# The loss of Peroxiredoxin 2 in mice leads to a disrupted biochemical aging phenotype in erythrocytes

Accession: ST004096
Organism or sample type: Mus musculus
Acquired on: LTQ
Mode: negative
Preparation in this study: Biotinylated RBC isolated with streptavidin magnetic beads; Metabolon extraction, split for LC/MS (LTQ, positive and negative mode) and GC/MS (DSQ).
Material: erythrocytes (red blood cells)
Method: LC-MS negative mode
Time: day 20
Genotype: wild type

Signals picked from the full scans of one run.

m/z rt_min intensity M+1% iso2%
323.0 3.56 1.4e3 - -
366.3 3.56 1.5e3 - -
728.3 3.56 1.3e3 39 -
365.3 3.57 3.2e3 - -
326.7 3.57 2.4e3 - -
302.3 3.57 1.5e3 - -
461.9 3.57 1.4e3 - -
341.2 3.57 1.4e3 - -
535.0 3.57 1.3e3 - -
350.6 3.58 2.6e3 - -
418.3 3.58 2.5e3 - -
266.3 3.58 2.0e3 - -
398.1 3.58 1.6e3 - -
486.4 3.59 1.5e3 - -
316.5 3.60 3.2e3 - -
370.9 3.60 1.6e3 - -
546.3 3.60 1.5e3 - -
523.1 3.60 1.5e3 - -
487.2 3.60 1.4e3 - -
524.0 3.60 1.4e3 - -
242.2 3.61 3.8e3 - -
469.3 3.61 3.4e3 46 -
303.2 3.61 2.3e3 - -
442.9 3.61 1.7e3 - -
604.6 3.61 1.4e3 60 -
303.5 3.62 2.9e3 - -
339.1 3.62 2.1e3 - -
488.1 3.62 1.8e3 - -
268.2 3.62 1.7e3 - -
540.4 3.62 1.6e3 - -
353.4 3.62 1.5e3 - -
576.3 3.62 1.5e3 - -
506.0 3.62 1.4e3 - -
537.5 3.62 1.3e3 - -
258.9 3.62 2.6e3 - -
432.5 3.62 1.8e3 - -
676.6 3.62 1.4e3 - -
513.1 3.63 3.5e3 - -
434.5 3.63 2.1e3 - -
371.9 3.63 1.5e3 - -
221.1 3.64 4.3e3 - -
224.2 3.64 4.1e3 - -
328.6 3.64 3.5e3 - -
484.7 3.65 1.5e3 - -
457.6 3.65 1.5e3 - -
386.6 3.65 1.5e3 - -
594.0 3.65 1.5e3 - -
144.3 3.66 9.1e3 - -
325.2 3.66 4.1e3 36 -
312.8 3.66 3.2e3 - -
534.4 3.66 1.6e3 - -
524.3 3.66 2.5e3 - -
356.3 3.66 2.5e3 - -
363.1 3.66 1.6e3 - -
302.7 3.66 1.5e3 - -
261.2 3.67 2.0e3 - -
426.8 3.67 1.6e3 - -
395.9 3.68 2.3e3 - -
340.8 3.68 1.6e3 - -
517.6 3.68 1.3e3 - -
189.1 3.69 3.5e3 - -
417.0 3.69 2.0e3 - -
534.8 3.69 1.8e3 - -
612.3 3.69 1.6e3 - -
435.7 3.69 1.4e3 - -
375.8 3.69 1.4e3 - -
351.5 3.69 1.4e3 - -
372.8 3.69 2.9e3 - -
519.9 3.69 1.5e3 - -
330.6 3.70 3.3e3 - -
342.7 3.70 1.3e3 - -
414.1 3.71 1.9e3 - -
326.4 3.71 1.5e3 - -
433.5 3.71 1.3e3 - -
312.4 3.72 4.5e3 - -
396.5 3.72 1.9e3 - -
343.1 3.72 1.6e3 - -
240.3 3.72 1.4e3 - -
476.4 3.72 1.4e3 - -
329.5 3.72 2.8e3 - -
286.6 3.72 2.1e3 - -
348.5 3.72 1.5e3 - -
327.2 3.73 2.4e3 - -
300.8 3.73 2.1e3 - -
684.1 3.73 1.9e3 - -
402.7 3.73 1.5e3 - -
469.2 3.73 1.4e3 - -
395.4 3.74 1.4e3 - -
502.8 3.75 1.9e3 - -
384.9 3.75 1.7e3 - -
304.0 3.75 1.6e3 - -
608.6 3.75 1.5e3 - -
500.6 3.75 1.5e3 - -
773.4 3.75 1.3e3 - -
447.0 3.75 2.8e3 - -
535.5 3.75 2.1e3 - -
378.6 3.75 2.1e3 - -
553.5 3.75 1.5e3 - -
546.4 3.75 1.4e3 - -
450.4 3.76 1.8e3 - -
448.1 3.76 1.7e3 - -
519.0 3.76 1.4e3 - -
226.5 3.77 3.4e3 - -
280.4 3.77 2.3e3 - -
456.7 3.77 1.8e3 - -
379.0 3.77 1.6e3 - -
488.2 3.78 1.3e3 - -
462.0 3.78 1.9e3 - -
392.7 3.78 1.8e3 - -
156.2 3.78 1.8e3 - -
498.7 3.78 1.6e3 - -
289.0 3.78 1.5e3 - -
301.0 3.79 8.1e3 - -
316.7 3.79 4.0e3 - -
390.1 3.79 1.7e3 - -
573.6 3.79 1.6e3 - -
452.0 3.79 1.6e3 - -
332.8 3.79 1.4e3 - -
328.5 3.80 3.3e3 - -
301.3 3.80 3.0e3 - -
258.9 3.80 2.1e3 - -
363.4 3.80 1.8e3 - -
454.2 3.80 1.7e3 - -
204.2 3.81 4.3e3 - -
300.4 3.81 2.7e3 - -
418.1 3.81 2.2e3 - -
500.5 3.81 2.1e3 - -
601.2 3.81 1.6e3 - -
522.1 3.81 1.5e3 - -
344.1 3.81 1.8e3 - -
326.9 3.82 2.9e3 - -
315.1 3.82 2.1e3 - -
606.7 3.82 1.7e3 - -
357.7 3.82 1.4e3 - -
628.0 3.82 1.4e3 - -
323.1 3.82 1.3e3 - -
342.5 3.83 1.9e3 - -
429.2 3.83 1.4e3 - -
336.9 3.83 1.4e3 - -
437.7 3.83 1.4e3 - -
372.6 3.84 2.9e3 - -
249.1 3.84 2.3e3 - -
250.2 3.84 2.1e3 - -
531.5 3.84 1.6e3 - -
678.8 3.84 1.5e3 - -
505.8 3.84 1.4e3 - -
485.5 3.84 1.6e3 - -
374.8 3.84 1.6e3 - -
370.9 3.84 1.4e3 - -
412.2 3.84 1.4e3 - -
418.9 3.85 1.7e3 - -
576.7 3.85 1.5e3 - -
236.2 3.85 1.4e3 - -
365.6 3.85 1.4e3 - -
468.8 3.85 1.4e3 - -
313.2 3.86 3.6e3 - -
362.6 3.86 2.3e3 - -
366.5 3.86 1.5e3 - -
586.2 3.86 1.5e3 - -
332.7 3.86 1.4e3 - -
482.6 3.86 1.4e3 - -
483.9 3.86 1.4e3 - -
252.5 3.86 1.4e3 - -
372.8 3.87 3.4e3 - -
443.7 3.87 1.9e3 - -
618.4 3.87 1.9e3 - -
247.1 3.87 1.7e3 - -
537.9 3.87 1.6e3 - -
368.8 3.87 1.3e3 - -
334.6 3.87 5.9e3 - -
350.6 3.87 2.3e3 - -
216.6 3.87 1.8e3 - -
585.4 3.87 1.5e3 - -
560.8 3.87 1.4e3 - -
273.0 3.88 2.9e3 - -
474.7 3.88 1.4e3 48 -
328.9 3.89 3.2e3 - -
471.7 3.89 1.7e3 - -
417.4 3.89 1.6e3 - -
224.2 3.89 1.5e3 - -
388.1 3.89 1.3e3 - -
381.4 3.89 1.3e3 - -
402.1 3.91 1.5e3 - -
495.2 3.91 1.5e3 - -
228.3 3.91 4.7e3 - -
286.4 3.91 3.1e3 - -
540.2 3.91 2.2e3 - -
370.4 3.91 1.9e3 - -
327.8 3.91 1.5e3 - -
302.1 3.92 1.6e3 - -
618.7 3.92 1.6e3 - -
340.7 3.92 1.5e3 - -
476.6 3.93 1.5e3 - -
587.3 3.93 1.5e3 - -
308.2 3.93 1.3e3 - -
250.8 3.94 6.0e3 - -
340.4 3.94 2.4e3 - -
216.2 3.94 2.1e3 - -
429.3 3.94 1.5e3 - -
529.9 3.94 1.4e3 - -
411.0 3.94 1.4e3 - -
501.7 3.94 1.4e3 - -
310.4 3.94 1.6e3 - -
495.8 3.94 1.6e3 - -
535.6 3.94 1.4e3 - -
144.3 3.95 4.9e3 - -
202.2 3.95 3.3e3 - -
321.4 3.95 1.7e3 - -
400.2 3.95 1.4e3 - -
431.4 3.95 1.3e3 - -
280.2 3.95 1.3e3 - -
502.5 3.96 2.4e3 - -
262.3 3.96 1.5e3 - -
345.8 3.96 1.4e3 - -
242.2 3.97 1.3e4 - -
298.2 3.97 5.5e3 - -
428.1 3.97 1.6e3 - -
654.0 3.97 1.5e3 - -
410.7 3.97 1.4e3 - -
341.2 3.97 2.2e3 - -
326.1 3.97 1.8e3 - -
110.2 3.97 1.6e3 - -
418.0 3.98 2.9e3 - -
329.3 3.98 2.5e3 - -
433.7 3.98 1.8e3 - -
372.0 3.98 1.5e3 - -
478.0 3.99 2.6e3 - -
460.9 3.99 1.8e3 - -
522.9 3.99 1.4e3 - -
451.6 4.00 2.5e3 - -
481.3 4.00 1.8e3 - -
396.7 4.00 1.8e3 - -
399.1 4.00 1.7e3 - -
378.7 4.00 1.4e3 - -
353.4 4.00 1.3e3 - -
177.1 4.00 5.1e3 - -
482.5 4.00 2.1e3 - -
546.3 4.00 1.9e3 - -
453.6 4.00 1.7e3 - -
258.2 4.00 1.6e3 - -
473.8 4.00 1.5e3 - -
457.8 4.00 1.4e3 - -
223.1 4.01 2.0e3 - -
493.8 4.01 1.6e3 - -
469.8 4.01 1.5e3 - -
260.1 4.01 1.4e3 - -
477.6 4.01 1.4e3 - -
352.5 4.01 1.3e3 - -
252.1 4.02 2.6e3 - -
581.7 4.02 1.7e3 - -
629.9 4.02 1.6e3 - -
266.6 4.02 3.0e3 - -
461.7 4.02 1.8e3 - -
534.9 4.02 1.6e3 - -
447.5 4.02 1.5e3 - -
451.3 4.02 1.4e3 - -
313.2 4.03 9.5e3 - -
242.5 4.03 7.8e3 - -
314.2 4.03 6.2e3 - -
365.4 4.03 3.9e3 - -
435.7 4.03 3.4e3 - -
264.3 4.03 3.2e3 - -
881.8 4.03 3.1e3 - -
532.2 4.03 2.8e3 - -
450.5 4.03 2.8e3 - -
702.6 4.03 2.7e3 - -
246.1 4.03 2.5e3 - -
591.4 4.03 2.5e3 - -
689.8 4.03 2.0e3 - -
347.1 4.03 1.9e3 - -
609.9 4.03 1.9e3 - -
933.6 4.03 1.8e3 - -
525.4 4.03 1.8e3 - -
296.3 4.03 1.7e3 - -
567.9 4.03 1.4e3 - -
122.4 4.04 1.4e4 - -
203.1 4.04 1.3e4 - -
316.0 4.04 7.6e3 - -
252.5 4.04 6.1e3 - -
344.9 4.04 4.9e3 - -
196.0 4.04 4.4e3 - -
207.1 4.04 4.1e3 - -
311.3 4.04 3.9e3 - -
327.2 4.04 3.3e3 - -
278.3 4.04 3.3e3 - -
378.7 4.04 3.2e3 - -
589.0 4.04 3.0e3 - -
859.6 4.04 3.0e3 - -
417.8 4.04 2.8e3 - -
413.8 4.04 2.6e3 - -
294.3 4.04 2.5e3 - -
507.0 4.04 2.4e3 - -
492.7 4.04 2.3e3 - -
300.6 4.04 2.3e3 - -
495.2 4.04 2.0e3 - -
560.7 4.04 2.0e3 - -
574.0 4.04 1.8e3 - -
323.1 4.04 1.8e3 - -
776.8 4.04 1.7e3 - -
505.3 4.04 1.7e3 - -
466.7 4.04 1.6e3 - -
335.4 4.04 1.6e3 - -
253.2 4.05 1.5e4 - -
587.7 4.05 1.3e4 - -
219.2 4.05 1.0e4 - -
218.1 4.05 6.6e3 - -
372.6 4.05 5.2e3 - -
476.3 4.05 4.3e3 - -
222.1 4.05 3.1e3 - -
235.1 4.05 3.0e3 - -
325.5 4.05 2.9e3 - -
261.2 4.05 2.6e3 - -
307.3 4.05 2.6e3 - -
732.0 4.05 2.3e3 - -
401.4 4.05 2.3e3 - -
612.4 4.05 2.3e3 - -
668.8 4.05 2.3e3 - -
471.8 4.05 2.2e3 - -
305.3 4.05 2.1e3 - -
349.8 4.05 2.1e3 - -
487.8 4.05 1.9e3 - -
462.6 4.05 1.7e3 - -
266.3 4.05 1.6e3 - -
643.5 4.05 1.6e3 - -
502.0 4.05 1.5e3 - -
454.5 4.05 1.3e3 - -
220.0 4.05 1.3e4 - -
298.6 4.05 3.7e3 - -
291.3 4.05 3.3e3 - -
331.6 4.05 2.8e3 - -
339.2 4.05 2.8e3 - -
656.4 4.05 2.5e3 - -
446.7 4.05 2.5e3 - -
234.1 4.05 2.4e3 - -
441.5 4.05 2.3e3 - -
520.3 4.05 2.2e3 - -
322.1 4.05 2.1e3 - -
547.9 4.05 1.9e3 - -
480.0 4.05 1.8e3 - -
496.1 4.05 1.8e3 - -
430.9 4.05 1.8e3 - -
611.1 4.05 1.7e3 - -
588.3 4.05 1.6e3 - -
238.1 4.05 1.6e3 - -
575.4 4.05 1.6e3 - -
646.1 4.05 1.6e3 - -
572.0 4.05 1.6e3 - -
688.2 4.05 1.5e3 - -
514.1 4.05 1.4e3 - -
270.3 4.06 3.8e3 - -
280.4 4.06 3.4e3 - -
681.7 4.06 2.5e3 - -
433.0 4.06 2.4e3 - -
498.2 4.06 2.1e3 - -
690.3 4.06 1.6e3 - -
464.9 4.06 1.5e3 - -
403.8 4.06 1.4e3 - -
363.2 4.07 3.3e3 - -
604.2 4.07 2.9e3 57 -
395.7 4.07 2.1e3 - -
396.7 4.07 2.0e3 - -
451.5 4.07 1.9e3 - -
549.3 4.07 1.8e3 - -
420.4 4.07 1.8e3 - -
324.4 4.07 1.8e3 - -
489.5 4.07 1.8e3 - -
631.4 4.07 1.6e3 - -
621.1 4.07 1.6e3 - -
322.7 4.07 1.6e3 - -
510.6 4.07 1.5e3 - -
482.0 4.07 1.4e3 - -
663.4 4.07 1.3e3 - -
324.8 4.08 2.2e3 - -
236.6 4.08 1.8e3 - -
370.4 4.08 1.5e3 - -
488.5 4.08 1.4e3 - -
329.4 4.08 2.7e3 - -
691.3 4.08 2.3e3 - -
407.0 4.08 2.1e3 - -
484.5 4.08 1.8e3 - -
584.5 4.08 1.7e3 - -
384.8 4.08 1.7e3 - -
388.8 4.08 1.6e3 - -
411.0 4.08 1.5e3 - -
405.4 4.08 1.4e3 - -
587.8 4.09 1.2e4 36 7
587.0 4.09 3.6e3 - -
275.0 4.09 3.0e3 - -
268.2 4.09 2.0e3 - -
546.5 4.09 1.8e3 - -
352.7 4.09 1.7e3 - -
552.9 4.09 1.5e3 - -
664.3 4.10 3.7e3 - -
533.0 4.10 2.8e3 55 -
419.0 4.10 2.5e3 - -
350.6 4.10 2.2e3 - -
462.1 4.10 1.8e3 - -
478.7 4.10 1.8e3 - -
631.8 4.10 1.7e3 - -
630.4 4.10 1.7e3 - -
